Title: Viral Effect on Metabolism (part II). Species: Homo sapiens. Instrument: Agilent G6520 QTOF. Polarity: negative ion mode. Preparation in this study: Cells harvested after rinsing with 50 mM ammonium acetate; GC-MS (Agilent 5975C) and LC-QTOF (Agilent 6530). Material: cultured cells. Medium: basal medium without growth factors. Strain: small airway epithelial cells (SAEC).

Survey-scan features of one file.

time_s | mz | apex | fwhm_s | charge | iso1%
1443 | 592.331 | 1.4e3 | 88 | - | -
1444 | 432.265 | 2.6e3 | 207 | - | -
1444 | 241.218 | 2.2e3 | 6 | - | -
1444 | 253.217 | 2.0e3 | 24 | - | -
1444 | 968.002 | 1.8e3 | 72 | - | -
1444 | 365.235 | 1.6e3 | 14 | - | -
1444 | 347.013 | 1.6e3 | 38 | - | -
1444 | 281.249 | 1.5e3 | 65 | - | -
1444 | 1034.989 | 1.3e3 | 24 | - | -
1444 | 997.011 | 1.3e3 | 8 | - | -
1445 | 263.039 | 2.3e3 | 61 | - | -
1445 | 225.070 | 1.3e3 | 9 | - | -
1447 | 221.034 | 1.3e3 | 10 | - | -
1448 | 270.938 | 1.3e3 | 7 | - | -
1449 | 180.995 | 1.8e3 | 78 | - | -
1449 | 347.214 | 1.3e3 | 18 | - | -
1450 | 255.023 | 1.8e3 | 49 | - | -
1451 | 984.003 | 1.2e3 | 10 | - | -
1452 | 419.271 | 1.4e3 | 83 | - | -
1453 | 434.971 | 2.3e3 | 258 | - | -
1454 | 365.231 | 1.5e3 | 44 | - | -
1454 | 220.068 | 1.3e3 | 14 | - | -
1455 | 463.286 | 1.7e3 | 18 | - | -
1455 | 404.234 | 1.3e3 | 162 | - | -
1456 | 196.907 | 2.4e3 | 79 | - | -
1456 | 353.858 | 1.4e3 | 212 | - | -
1456 | 314.985 | 1.3e3 | 17 | - | -
1457 | 273.022 | 1.3e3 | 10 | - | -
1458 | 211.065 | 1.6e3 | 121 | - | -
1458 | 489.289 | 1.4e3 | 14 | - | -
1459 | 313.988 | 1.9e3 | 216 | - | -
1459 | 288.911 | 1.7e3 | 37 | - | -
1460 | 534.808 | 2.0e3 | 221 | - | -
1460 | 272.033 | 1.5e3 | 75 | - | -
1463 | 456.832 | 1.9e3 | 214 | - | -
1464 | 221.031 | 1.4e3 | 17 | - | -
1464 | 167.025 | 1.2e3 | 105 | - | -
1464 | 274.049 | 1.2e3 | 15 | - | -
1464 | 130.997 | 1.2e3 | 35 | - | -
1465 | 460.306 | 1.4e3 | 29 | - | -
1466 | 380.905 | 1.4e3 | 106 | - | -
1466 | 273.025 | 1.3e3 | 20 | - | -
1466 | 419.269 | 1.2e3 | 21 | - | -
1467 | 255.020 | 1.8e3 | 29 | - | -
1467 | 287.045 | 1.7e3 | 9 | - | -
1467 | 297.030 | 1.6e3 | 107 | - | -
1467 | 473.845 | 1.3e3 | 150 | - | -
1468 | 463.292 | 1.8e3 | 13 | - | -
1469 | 312.901 | 2.5e3 | 208 | - | -
1469 | 565.326 | 1.3e3 | 45 | - | -
1471 | 256.959 | 1.4e3 | 9 | - | -
1472 | 270.935 | 1.7e3 | 84 | - | -
1472 | 288.916 | 1.5e3 | 6 | - | -
1472 | 210.967 | 1.3e3 | 17 | - | -
1473 | 398.863 | 2.1e3 | 245 | - | -
1474 | 430.835 | 2.1e3 | 194 | - | -
1475 | 291.105 | 1.6e3 | 28 | - | -
1476 | 132.997 | 2.1e3 | 8 | - | -
1476 | 318.889 | 1.7e3 | 52 | - | -
1476 | 418.252 | 1.7e3 | 108 | - | -
1476 | 221.029 | 1.5e3 | 9 | - | -
1476 | 254.958 | 1.3e3 | 50 | - | -
1478 | 263.039 | 2.1e3 | 48 | - | -
1478 | 372.867 | 1.6e3 | 36 | - | -
1479 | 225.072 | 1.4e3 | 10 | - | -
1479 | 180.994 | 1.3e3 | 7 | - | -
1480 | 462.280 | 1.2e3 | 30 | - | -
1481 | 288.911 | 1.9e3 | 59 | - | -
1481 | 116.999 | 1.5e3 | 96 | - | -
1482 | 395.868 | 2.0e3 | 73 | - | -
1482 | 175.959 | 1.3e3 | 52 | - | -
1485 | 132.998 | 2.6e3 | 174 | - | -
1486 | 475.302 | 1.8e3 | 100 | - | -
1486 | 248.973 | 1.4e3 | 136 | - | -
1486 | 221.033 | 1.3e3 | 11 | - | -
1488 | 196.906 | 2.2e3 | 9 | - | -
1488 | 372.870 | 1.4e3 | 17 | - | -
1488 | 357.998 | 1.3e3 | 98 | - | -
1489 | 314.986 | 1.5e3 | 111 | - | -
1490 | 287.047 | 1.7e3 | 208 | - | -
1490 | 423.275 | 1.7e3 | 22 | 1 | 32
1491 | 286.099 | 1.9e3 | 75 | - | -
1492 | 463.287 | 1.7e3 | 39 | - | -
1492 | 489.294 | 1.4e3 | 27 | - | -
1493 | 211.064 | 1.7e3 | 29 | - | -
1493 | 272.032 | 1.4e3 | 14 | - | -
1495 | 307.012 | 1.5e3 | 20 | - | -
1497 | 210.970 | 1.6e3 | 12 | - | -
1497 | 383.122 | 1.4e3 | 102 | - | -
1498 | 220.067 | 1.5e3 | 95 | - | -
1498 | 225.071 | 1.5e3 | 15 | - | -
1498 | 460.307 | 1.4e3 | 38 | - | -
1500 | 391.248 | 1.6e3 | 23 | - | -
1500 | 261.127 | 1.5e3 | 53 | - | -
1501 | 473.283 | 1.8e3 | 8 | - | -
1501 | 318.890 | 1.6e3 | 85 | - | -
1502 | 270.936 | 2.0e3 | 55 | - | -
1502 | 463.292 | 1.6e3 | 9 | 1 | 37
1503 | 341.025 | 1.3e3 | 57 | - | -
1504 | 270.884 | 2.0e3 | 19 | - | -
